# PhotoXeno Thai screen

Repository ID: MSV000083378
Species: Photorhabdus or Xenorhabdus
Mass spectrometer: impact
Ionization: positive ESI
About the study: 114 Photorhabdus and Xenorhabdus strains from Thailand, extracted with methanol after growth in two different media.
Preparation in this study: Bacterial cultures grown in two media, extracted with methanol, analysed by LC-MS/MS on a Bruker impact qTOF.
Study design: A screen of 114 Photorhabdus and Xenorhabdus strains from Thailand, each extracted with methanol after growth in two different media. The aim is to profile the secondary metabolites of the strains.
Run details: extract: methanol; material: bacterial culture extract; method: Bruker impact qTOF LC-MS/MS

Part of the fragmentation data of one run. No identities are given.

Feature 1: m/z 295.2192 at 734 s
227.0725 100
185.0268 51
115.0206 43
207.1004 34
181.0863 31
226.0641 26
175.0742 25
203.1439 25
192.0913 24
95.0849 23
123.0437 22
187.0215 21
141.0514 20
154.9456 19
174.0615 19
292.2081 19
220.0878 17
165.0974 16
193.0326 16
117.9597 15
133.0127 15
135.0307 15
193.0919 15
202.0799 15
250.9852 15
295.2166 15
101.9492 14
118.0617 14

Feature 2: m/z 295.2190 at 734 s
185.0264 100
227.0746 98
115.9633 32
95.0834 30
189.0912 30
211.0399 29
181.0843 27
134.9767 26
220.0881 26
117.9583 24
165.0070 23
190.0816 23
275.0727 23
265.0137 22
119.9529 21
141.0540 21
167.0142 21
193.0954 21
226.0634 21
119.0835 21
149.0948 21
281.0502 21
122.0661 20
133.0689 20
209.0630 20
178.0760 19
103.0757 19
125.0973 19

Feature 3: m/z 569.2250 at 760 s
569.2294 100
175.0327 6
182.8940 3
107.9657 2
218.0760 2
288.0570 2
184.8871 2
558.9518 2
243.0818 2
158.9625 2
315.2267 2
378.6745 2
390.0869 2
221.0795 2
353.2953 2
193.0217 1
313.1267 1
306.8929 1
431.2509 1
321.8416 1
357.1728 1
427.1127 1
137.0658 1
140.1428 1
177.0473 1
318.8655 1
363.1692 1
384.8489 1

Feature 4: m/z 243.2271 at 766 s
239.1995 100
95.0838 38
111.0430 34
120.0795 30
240.2062 21
107.0847 19
154.0718 19
103.0734 19
121.1009 16
223.1678 14
168.0575 13
97.0638 12
241.2049 11
117.0898 11
105.0676 9
107.0518 8
238.1887 8
96.0888 8
170.0557 8
101.0589 8
98.0596 7
112.0507 7
97.0991 7
113.0564 6
115.0524 6
167.1462 6
99.0791 6
95.0471 6

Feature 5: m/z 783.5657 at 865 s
393.2970 100
413.2657 56
394.3005 23
414.2691 12
301.1411 4
395.3040 3

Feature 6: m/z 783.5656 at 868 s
393.2969 100
413.2655 51
394.3005 22
414.2692 14
301.1408 4
395.3041 2

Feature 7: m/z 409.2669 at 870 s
301.1416 100
189.0161 36
175.0350 22
135.0013 16
171.0040 13
406.3496 8
406.2512 8
301.1801 7
407.2366 6
407.3485 6
267.1440 5
107.9626 4
341.2646 4
168.0991 4
138.1245 4
139.0326 4
301.2336 4
300.2416 3
121.0641 3
137.0765 3
162.1352 3
405.3344 3
204.0296 3
302.1468 3
359.1236 3
301.8329 3
350.3058 3
179.1075 2

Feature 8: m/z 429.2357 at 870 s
158.9636 100
164.9863 74
179.0011 57
226.9515 55
427.2466 39
247.0643 34
194.9970 33
175.0340 21
213.0056 20
165.9868 19
180.9776 19
180.9957 17
166.9822 16
261.0835 16
197.0103 15
263.0614 15
180.0007 13
265.0735 11
427.3083 11
427.3347 10
210.9912 9
196.9774 9
198.9919 9
195.9957 8
249.0964 8
311.2927 8
205.0163 7
301.1402 7
